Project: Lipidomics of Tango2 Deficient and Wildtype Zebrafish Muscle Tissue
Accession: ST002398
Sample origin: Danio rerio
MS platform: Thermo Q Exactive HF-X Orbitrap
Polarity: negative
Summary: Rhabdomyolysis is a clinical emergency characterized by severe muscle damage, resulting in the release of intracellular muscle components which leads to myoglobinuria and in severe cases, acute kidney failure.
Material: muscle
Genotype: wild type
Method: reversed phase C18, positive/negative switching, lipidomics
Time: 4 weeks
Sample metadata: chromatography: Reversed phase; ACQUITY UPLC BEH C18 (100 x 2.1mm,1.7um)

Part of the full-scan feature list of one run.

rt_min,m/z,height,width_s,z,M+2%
9.41,1625.0980,6.2e5,10,-,-
9.41,669.4535,5.4e5,11,-,-
9.41,609.0345,4.8e5,10,-,-
9.43,734.5560,1.2e6,5,-,-
9.43,695.4674,1.0e6,9,-,-
9.45,816.5311,2.9e6,9,-,-
9.45,702.5102,2.0e6,13,1,-
9.45,741.4708,1.6e6,10,1,-
9.45,1013.4980,1.2e6,10,-,-
9.45,768.4912,8.7e5,10,-,-
9.45,651.0568,6.4e5,13,-,-
9.47,952.6099,2.5e6,8,1,-
9.47,1492.0414,2.3e6,6,1,67
9.47,894.5485,2.1e6,6,-,-
9.47,843.5507,1.9e6,10,-,-
9.47,1624.0913,6.7e5,17,-,-
9.49,1666.1048,1.3e6,5,-,-
9.49,1225.7457,9.2e5,8,-,-
9.49,706.4841,9.2e5,6,-,-
9.51,383.3535,1.2e6,6,-,-
9.51,1500.0107,1.1e6,5,-,-
9.51,830.4976,9.8e5,5,-,-
9.51,865.5804,8.1e5,9,-,-
9.51,720.4976,7.0e5,13,-,-
9.53,473.2832,2.2e6,18,-,-
9.53,806.5718,2.1e6,8,-,-
9.53,1690.1048,1.3e6,5,-,-
9.53,301.2173,9.7e5,6,-,-
9.56,863.5214,1.2e6,8,-,-
9.58,1750.1664,3.0e6,6,1,-
9.58,1670.1346,1.6e6,11,1,88
9.58,1577.0807,1.6e6,6,1,-
9.58,1648.1102,1.4e6,6,-,-
9.58,906.5893,1.1e6,5,-,-
9.58,1565.9645,8.7e5,23,-,-
9.60,918.5504,2.8e6,9,-,-
9.60,480.3100,1.2e6,9,-,-
9.62,327.2332,3.0e6,13,-,-
9.62,834.5688,2.9e6,9,-,-
9.62,628.4998,1.4e6,11,-,-
